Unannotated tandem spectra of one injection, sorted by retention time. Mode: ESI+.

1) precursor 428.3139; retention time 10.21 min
mass/charge,Int.
98.094,15
130.064,2
260.236,3
283.122,3
293.086,2
408.286,3
410.300,4
412.225,3
426.298,12
428.311,100

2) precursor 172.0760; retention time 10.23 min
mass/charge,Int.
91.050,16
93.063,11
96.038,9
102.048,100
103.046,41
114.033,9
115.050,15
129.058,16
130.057,18
144.091,10

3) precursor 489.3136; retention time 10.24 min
mass/charge,Int.
108.053,40
144.044,40
266.100,60
272.063,30
360.163,46
439.112,35
456.312,100
473.204,32
487.174,49
487.329,39

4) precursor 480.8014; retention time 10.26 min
mass/charge,Int.
91.049,68
271.112,51
282.110,81
292.103,48
334.216,73
338.157,78
340.173,47
464.172,100
478.233,69
479.221,95

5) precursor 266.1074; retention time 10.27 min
mass/charge,Int.
94.036,18
107.032,7
108.042,43
119.035,8
121.050,100
122.051,8
135.052,28
152.060,8
180.042,6
266.106,23

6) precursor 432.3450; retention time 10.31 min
mass/charge,Int.
98.094,8
285.142,1
286.126,1
412.303,1
414.111,1
414.201,1
430.327,37
432.345,100

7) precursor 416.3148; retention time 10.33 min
mass/charge,Int.
98.094,14
302.101,3
344.283,2
414.335,36
416.316,100

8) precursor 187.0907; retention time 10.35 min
mass/charge,Int.
91.052,92
102.039,77
103.052,39
115.051,66
117.059,49
118.057,61
119.041,44
120.043,98
131.052,36
187.090,100

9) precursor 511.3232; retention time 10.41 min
mass/charge,Int.
117.071,39
133.081,49
288.063,56
296.147,54
309.174,91
327.204,76
340.122,48
368.121,45
426.162,75
509.243,100

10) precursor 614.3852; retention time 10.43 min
mass/charge,Int.
130.061,71
133.080,88
288.115,66
297.092,61
309.197,63
332.114,64
415.251,100
504.312,63
525.311,88
612.335,63

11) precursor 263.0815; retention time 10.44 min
mass/charge,Int.
96.052,48
105.081,78
106.056,66
118.080,60
121.041,52
124.072,54
130.081,81
131.059,49
136.027,48
261.130,100

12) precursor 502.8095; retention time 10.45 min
mass/charge,Int.
100.040,55
110.047,57
130.059,98
312.117,56
351.111,59
373.119,55
484.190,100
486.133,74
500.320,85
501.178,82

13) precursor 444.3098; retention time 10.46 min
mass/charge,Int.
98.090,6
316.067,6
317.072,6
382.300,11
398.303,15
405.051,6
412.167,7
426.292,14
442.282,11
444.306,100

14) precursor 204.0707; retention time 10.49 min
mass/charge,Int.
89.032,16
91.049,6
98.062,7
102.050,6
103.049,14
114.029,31
115.046,100
116.056,17
117.057,12
128.051,6

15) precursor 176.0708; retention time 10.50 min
mass/charge,Int.
91.054,6
102.043,20
103.053,100
104.052,10
105.026,9
106.032,9
114.092,8
117.053,11
130.067,80
131.063,41

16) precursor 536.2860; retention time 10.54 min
mass/charge,Int.
107.083,14
273.108,20
300.055,13
338.194,12
488.317,18
500.286,16
518.290,100
519.287,27
534.201,23
534.300,15

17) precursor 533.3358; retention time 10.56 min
mass/charge,Int.
105.067,28
133.086,50
259.132,21
260.127,40
309.213,23
317.158,24
397.233,38
500.251,20
518.285,100
531.250,54

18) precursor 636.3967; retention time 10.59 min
mass/charge,Int.
265.156,75
327.201,72
353.099,66
372.117,71
415.255,94
460.277,77
483.183,88
547.344,100
627.894,92
633.184,67

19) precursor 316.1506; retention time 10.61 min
mass/charge,Int.
103.054,49
106.066,18
115.046,19
120.044,100
130.061,94
297.123,24
298.148,38
299.074,20
299.175,20
314.117,21

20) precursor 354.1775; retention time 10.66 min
mass/charge,Int.
114.052,60
138.047,63
209.135,81
224.075,64
280.102,61
296.102,81
297.131,64
307.169,62
309.121,93
310.139,100

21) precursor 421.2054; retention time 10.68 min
mass/charge,Int.
378.152,100
379.154,15
380.159,4
403.163,6
419.254,3
421.201,15

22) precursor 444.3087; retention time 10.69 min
mass/charge,Int.
98.094,10
152.145,2
311.079,2
315.138,2
356.261,3
370.270,6
371.273,4
400.141,2
442.291,4
444.309,100

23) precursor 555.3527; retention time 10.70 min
mass/charge,Int.
95.050,55
133.087,100
158.062,56
286.133,65
353.205,53
364.291,94
366.110,53
538.224,58
552.313,73
553.185,72

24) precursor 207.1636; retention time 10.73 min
mass/charge,Int.
89.052,46
91.051,55
94.050,42
99.043,43
105.073,93
107.073,56
108.061,45
118.058,100
120.076,40
133.070,41

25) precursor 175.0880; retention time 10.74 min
mass/charge,Int.
104.048,55
105.059,40
106.052,32
107.051,39
119.064,29
130.062,27
131.060,42
132.059,30
147.088,20
175.088,100

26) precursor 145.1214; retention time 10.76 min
mass/charge,Int.
91.051,28
98.013,34
99.016,24
103.058,44
111.928,17
112.019,100
112.152,7
113.026,30
114.033,35

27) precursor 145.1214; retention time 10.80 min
mass/charge,Int.
112.020,38
113.025,100
115.029,19
118.074,31

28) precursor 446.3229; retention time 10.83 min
mass/charge,Int.
98.093,14
126.126,1
311.065,1
412.250,1
414.270,1
417.319,1
428.304,1
444.159,1
444.299,6
446.325,100

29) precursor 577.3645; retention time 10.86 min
mass/charge,Int.
267.108,49
282.089,62
311.122,61
316.107,46
333.152,64
353.199,100
397.248,54
429.137,68
559.278,52
575.305,92

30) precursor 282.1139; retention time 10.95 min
mass/charge,Int.
91.050,8
103.052,11
108.041,37
115.053,9
130.064,22
146.055,8
263.979,8
264.112,100
265.125,14
266.093,15

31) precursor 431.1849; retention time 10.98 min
mass/charge,Int.
98.094,16
270.099,27
271.107,12
284.118,13
285.122,100
286.125,15
386.133,10
412.315,8
429.129,6
429.315,14

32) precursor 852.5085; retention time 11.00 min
mass/charge,Int.
126.040,26
130.003,27
297.117,35
367.028,32
369.063,29
440.030,31
470.281,30
484.146,34
723.198,32
852.506,100

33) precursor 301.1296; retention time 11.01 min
mass/charge,Int.
91.051,22
105.033,100
106.037,12
110.110,11
132.082,10
142.062,12
282.164,9
284.084,9
285.143,17
299.134,23

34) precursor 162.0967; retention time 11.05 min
mass/charge,Int.
91.047,26
103.054,36
105.067,100
115.051,28

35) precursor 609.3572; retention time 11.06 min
mass/charge,Int.
306.104,15
307.126,8
310.066,6
311.141,5
328.130,8
345.107,7
591.289,5
606.367,7
607.366,6
609.351,100

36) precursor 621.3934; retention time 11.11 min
mass/charge,Int.
303.166,37
306.108,44
307.124,62
350.121,39
367.031,39
381.092,44
385.130,42
475.103,37
572.830,41
619.402,100

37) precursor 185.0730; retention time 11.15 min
mass/charge,Int.
93.065,21
102.042,20
103.050,35
113.037,42
114.040,70
115.050,37
116.066,19
130.065,49
140.047,100
157.081,18

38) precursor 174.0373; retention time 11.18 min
mass/charge,Int.
95.994,23
102.039,100
103.052,78
104.043,47
114.054,28
128.045,35
129.048,25
130.064,75
134.015,20
172.029,24

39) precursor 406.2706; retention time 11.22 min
mass/charge,Int.
105.068,1
119.085,1
120.078,17
121.087,4
122.085,1
134.099,2
162.091,2
404.170,1
404.258,2
406.273,100

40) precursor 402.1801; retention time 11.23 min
mass/charge,Int.
221.102,5
249.096,17
250.110,5
266.130,100
267.122,24
288.085,5
383.079,3
385.166,8
400.315,8
402.177,67

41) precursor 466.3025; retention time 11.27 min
mass/charge,Int.
98.094,58
109.063,9
284.134,8
321.124,7
362.115,9
435.263,100
436.263,48
449.158,10
464.314,24
466.304,90

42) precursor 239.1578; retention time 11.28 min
mass/charge,Int.
103.057,12
114.042,17
115.054,100
130.062,19
141.053,19
154.072,58
155.073,59
181.077,29
182.089,86
183.084,18

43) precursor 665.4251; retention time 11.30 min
mass/charge,Int.
115.078,33
270.118,31
274.179,26
279.116,32
296.141,49
331.120,34
381.128,29
412.327,100
657.400,29
663.325,38

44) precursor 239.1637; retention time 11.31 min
mass/charge,Int.
115.053,79
116.056,14
128.061,18
130.064,18
154.067,99
155.075,61
156.076,13
181.075,57
182.086,100
183.091,15

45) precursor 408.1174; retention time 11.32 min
mass/charge,Int.
91.050,9
107.049,24
108.052,6
120.078,13
282.124,32
300.132,44
301.130,26
390.151,6
406.277,62
408.119,100

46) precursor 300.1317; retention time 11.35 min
mass/charge,Int.
98.098,12
103.051,52
106.059,20
130.064,100
140.041,13
169.077,14
259.121,13
283.132,18
298.132,85
300.130,45

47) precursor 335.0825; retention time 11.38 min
mass/charge,Int.
100.999,3
105.075,3
113.011,2
130.037,10
289.026,3
294.136,3
300.197,3
332.996,2
333.202,6
335.084,100

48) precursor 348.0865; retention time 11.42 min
mass/charge,Int.
113.023,13
116.061,16
131.050,76
136.014,12
144.053,20
147.022,37
151.088,17
202.033,100
331.078,12
346.127,21

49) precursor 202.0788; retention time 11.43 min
mass/charge,Int.
102.045,30
103.053,22
115.055,100
116.054,27
126.031,13
128.045,50
130.069,54
131.066,25
142.065,24
143.067,32

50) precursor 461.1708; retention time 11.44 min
mass/charge,Int.
268.058,5
287.144,5
304.101,10
307.091,5
331.134,9
380.337,9
397.332,14
429.089,6
459.182,9
461.176,100

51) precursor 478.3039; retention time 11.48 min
mass/charge,Int.
91.049,7
98.095,45
150.123,3
297.116,3
368.122,3
435.264,49
436.265,17
441.199,4
476.294,9
478.304,100

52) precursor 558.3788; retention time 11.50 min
mass/charge,Int.
98.092,15
107.054,7
272.083,7
284.085,7
298.137,6
396.317,6
467.285,6
485.300,30
556.341,12
558.374,100

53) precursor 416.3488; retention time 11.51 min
mass/charge,Int.
98.093,12
271.085,1
302.107,2
396.311,2
413.326,1
414.331,36
416.351,100

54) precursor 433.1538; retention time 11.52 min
mass/charge,Int.
98.094,3
130.067,12
159.064,2
248.102,3
269.105,2
283.121,3
284.136,2
430.327,2
431.332,11
433.154,100

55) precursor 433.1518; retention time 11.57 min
mass/charge,Int.
98.093,3
130.065,12
154.064,1
248.109,3
249.111,2
276.104,2
283.124,3
430.326,3
431.331,12
433.154,100

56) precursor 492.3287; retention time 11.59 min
mass/charge,Int.
119.083,8
283.112,6
302.098,8
343.124,11
432.186,7
456.315,10
457.299,8
458.311,7
490.286,11
492.329,100

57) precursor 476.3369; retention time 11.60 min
mass/charge,Int.
91.048,6
98.091,9
107.083,9
108.046,10
119.086,8
458.333,6
460.295,6
474.198,11
474.318,17
476.332,100

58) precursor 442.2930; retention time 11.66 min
mass/charge,Int.
107.083,2
108.044,2
118.061,2
326.217,1
406.265,2
423.174,2
424.268,2
425.234,2
440.209,3
442.294,100

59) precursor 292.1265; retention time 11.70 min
mass/charge,Int.
103.053,24
114.065,27
115.055,20
120.047,16
140.048,17
143.099,17
147.023,25
246.020,16
274.090,17
292.122,100

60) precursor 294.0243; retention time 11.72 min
mass/charge,Int.
103.050,52
114.045,47
115.054,100
121.010,48
130.044,55
147.026,83
148.031,42
246.018,41
278.117,86
292.118,57

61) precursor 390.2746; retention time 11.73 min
mass/charge,Int.
115.046,2
120.077,10
121.086,4
145.102,2
303.152,9
304.143,3
370.149,2
388.046,2
388.165,4
390.275,100

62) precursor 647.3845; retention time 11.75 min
mass/charge,Int.
277.105,20
358.146,32
412.316,100
413.319,35
472.323,27
490.329,21
491.340,22
627.350,20
644.392,22
645.216,57

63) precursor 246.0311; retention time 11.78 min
mass/charge,Int.
91.050,10
102.040,19
103.047,18
104.051,12
108.043,100
109.043,9
113.015,12
115.055,23
140.050,9
149.020,10

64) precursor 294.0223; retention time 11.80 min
mass/charge,Int.
103.051,19
115.053,42
121.008,22
130.065,18
135.042,26
140.045,18
143.067,13
147.023,38
274.086,14
278.111,100

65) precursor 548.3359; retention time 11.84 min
mass/charge,Int.
107.077,3
130.061,3
269.098,4
296.112,5
410.304,3
412.338,5
419.105,3
513.268,4
546.262,7
548.336,100

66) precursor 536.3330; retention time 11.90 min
mass/charge,Int.
272.091,6
274.112,5
286.107,6
333.086,4
373.119,5
431.199,5
500.303,11
501.308,5
534.298,11
536.333,100

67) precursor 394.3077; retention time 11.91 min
mass/charge,Int.
98.094,7
99.097,1
350.270,2
351.288,2
366.313,1
378.274,3
379.284,17
380.286,5
381.294,1
394.310,100

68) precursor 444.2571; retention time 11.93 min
mass/charge,Int.
100.020,2
283.127,1
353.238,3
371.256,3
382.097,1
396.286,2
426.257,3
442.144,1
442.223,1
444.257,100

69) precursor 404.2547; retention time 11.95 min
mass/charge,Int.
130.065,7
351.222,7
369.235,9
370.253,6
373.151,6
387.254,11
388.273,24
389.261,10
402.200,6
404.255,100

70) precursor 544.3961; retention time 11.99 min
mass/charge,Int.
98.092,6
380.352,1
398.340,30
399.348,8
400.341,1
410.288,1
542.160,1
542.345,1
544.396,100

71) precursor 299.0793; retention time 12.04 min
mass/charge,Int.
103.049,60
106.060,55
122.026,33
129.052,100
130.066,51
133.052,40
168.057,36
281.093,35
283.114,39
284.088,48

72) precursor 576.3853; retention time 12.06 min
mass/charge,Int.
114.092,4
289.083,3
310.117,3
324.158,3
542.177,3
558.392,5
560.286,3
573.348,8
574.338,3
576.383,100

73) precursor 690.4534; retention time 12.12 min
mass/charge,Int.
98.099,1
312.129,2
412.324,1
447.158,1
499.112,1
511.222,1
656.314,1
687.569,1
688.430,8
690.454,100

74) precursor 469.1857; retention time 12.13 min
mass/charge,Int.
325.140,8
331.108,6
334.122,8
339.126,6
347.216,6
378.149,100
379.146,19
435.257,10
467.245,8
469.187,54

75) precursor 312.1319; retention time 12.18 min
mass/charge,Int.
91.052,6
103.053,12
110.053,6
118.036,5
130.063,28
266.132,9
267.125,7
284.126,8
294.117,15
312.136,100

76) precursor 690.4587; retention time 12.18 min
mass/charge,Int.
283.096,4
301.173,3
312.178,3
390.170,5
391.229,4
414.337,4
522.632,4
538.157,5
688.407,11
690.456,100

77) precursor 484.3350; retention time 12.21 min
mass/charge,Int.
313.098,5
365.240,5
402.167,6
408.126,5
466.324,25
467.337,7
468.318,9
482.159,6
482.313,20
484.335,100

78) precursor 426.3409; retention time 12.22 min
mass/charge,Int.
97.072,16
98.093,100
99.097,19
105.066,18
109.063,20
119.084,16
260.230,17
408.316,51
424.156,30
424.306,25

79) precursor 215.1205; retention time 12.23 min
mass/charge,Int.
91.047,75
102.045,34
103.049,100
116.087,57
117.049,35
121.076,42
122.086,41
132.039,50
140.041,47
156.071,42

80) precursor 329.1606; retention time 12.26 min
mass/charge,Int.
117.066,7
121.082,7
132.026,7
134.042,9
269.101,12
283.119,17
311.153,100
312.150,26
327.177,14
329.159,70

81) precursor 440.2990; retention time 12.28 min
mass/charge,Int.
333.220,21
351.228,35
352.235,18
369.239,64
371.256,23
387.249,100
388.252,17
398.289,31
438.169,21
438.294,22

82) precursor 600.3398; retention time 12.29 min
mass/charge,Int.
105.061,4
307.096,4
311.181,4
564.313,8
565.195,4
582.317,10
583.325,5
585.288,4
598.331,6
600.341,100

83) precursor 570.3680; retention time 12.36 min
mass/charge,Int.
110.062,5
270.114,7
277.185,5
283.132,6
398.327,7
534.351,6
553.363,6
567.334,8
568.312,10
570.370,100

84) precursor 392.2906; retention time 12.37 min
mass/charge,Int.
96.080,2
98.091,3
283.107,2
313.097,2
334.129,2
358.138,2
376.256,3
377.258,2
390.179,3
392.294,100

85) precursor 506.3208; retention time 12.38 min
mass/charge,Int.
281.042,3
364.227,3
374.103,5
390.242,8
391.257,2
474.154,2
489.371,3
504.147,4
504.307,26
506.326,100

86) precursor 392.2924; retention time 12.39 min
mass/charge,Int.
94.057,2
96.074,4
98.090,3
117.058,2
131.080,2
286.066,2
332.103,2
360.105,3
379.244,2
392.293,100

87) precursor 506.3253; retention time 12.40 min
mass/charge,Int.
109.092,4
297.138,4
374.104,4
390.263,5
465.854,3
486.290,3
489.146,3
489.297,6
504.311,19
506.322,100

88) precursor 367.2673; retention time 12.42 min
mass/charge,Int.
95.078,48
109.068,33
130.068,100
269.139,33
293.146,26
304.098,32
307.043,30
331.170,37
334.082,39
365.174,42

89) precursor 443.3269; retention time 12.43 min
mass/charge,Int.
98.093,5
130.061,6
380.330,96
381.332,31
384.326,8
397.331,35
398.332,6
429.322,4
441.202,11
443.323,100

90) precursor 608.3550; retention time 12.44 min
mass/charge,Int.
149.098,9
273.094,12
317.080,13
456.318,18
473.129,11
478.165,9
543.160,9
593.359,11
606.286,13
608.355,100

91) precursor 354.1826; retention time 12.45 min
mass/charge,Int.
98.053,44
103.063,28
104.055,29
108.042,37
258.105,31
276.110,48
282.105,48
322.124,90
337.115,38
352.162,100

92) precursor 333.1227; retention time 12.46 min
mass/charge,Int.
91.057,5
93.040,5
95.084,6
116.054,5
129.060,11
130.075,5
275.096,6
286.086,6
331.182,7
333.121,100

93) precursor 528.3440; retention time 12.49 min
mass/charge,Int.
105.072,2
122.069,11
130.051,2
281.077,2
319.099,1
395.317,2
510.315,4
511.305,2
526.301,4
528.341,100

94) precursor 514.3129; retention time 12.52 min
mass/charge,Int.
108.041,7
109.047,4
124.037,14
136.039,12
460.284,3
478.288,5
496.306,43
497.312,8
498.309,3
514.316,100

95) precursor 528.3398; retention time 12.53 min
mass/charge,Int.
98.094,2
122.069,17
282.113,2
364.056,2
388.187,2
399.101,2
509.190,2
526.160,2
526.342,3
528.342,100

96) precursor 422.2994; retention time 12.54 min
mass/charge,Int.
91.049,2
105.071,2
124.081,2
134.095,14
135.099,2
136.110,2
269.192,2
404.295,23
405.287,7
422.303,100

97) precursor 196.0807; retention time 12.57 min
mass/charge,Int.
50.992,13
91.050,100
103.047,14
107.065,26
108.083,16
112.014,15
124.028,14
130.067,11
132.044,15
136.024,11

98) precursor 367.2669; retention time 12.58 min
mass/charge,Int.
109.074,82
117.084,100
118.076,51
297.177,55
317.151,59
323.171,54
331.112,73
331.207,70
349.130,68
365.191,71

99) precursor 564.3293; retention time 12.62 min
mass/charge,Int.
105.064,1
130.064,7
158.058,7
159.058,1
316.114,1
528.306,1
546.355,1
561.314,1
562.319,3
564.330,100

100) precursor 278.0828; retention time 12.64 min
mass/charge,Int.
95.043,17
96.038,15
99.024,37
103.086,18
107.041,12
126.036,100
127.035,14
262.145,12
273.101,12
278.084,49

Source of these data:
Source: Bacteria (unidentified marine isolate)
Instrument: micrOTOF-Q II
Sample: insecticidal activity class: C; medium: A1 liquid medium; method: C18 reverse phase, ESI positive, micrOTOF-Q II; material: bacterial culture extract; extract: ethyl acetate
Title: Dataset Creation from GNPS Molcular Networking
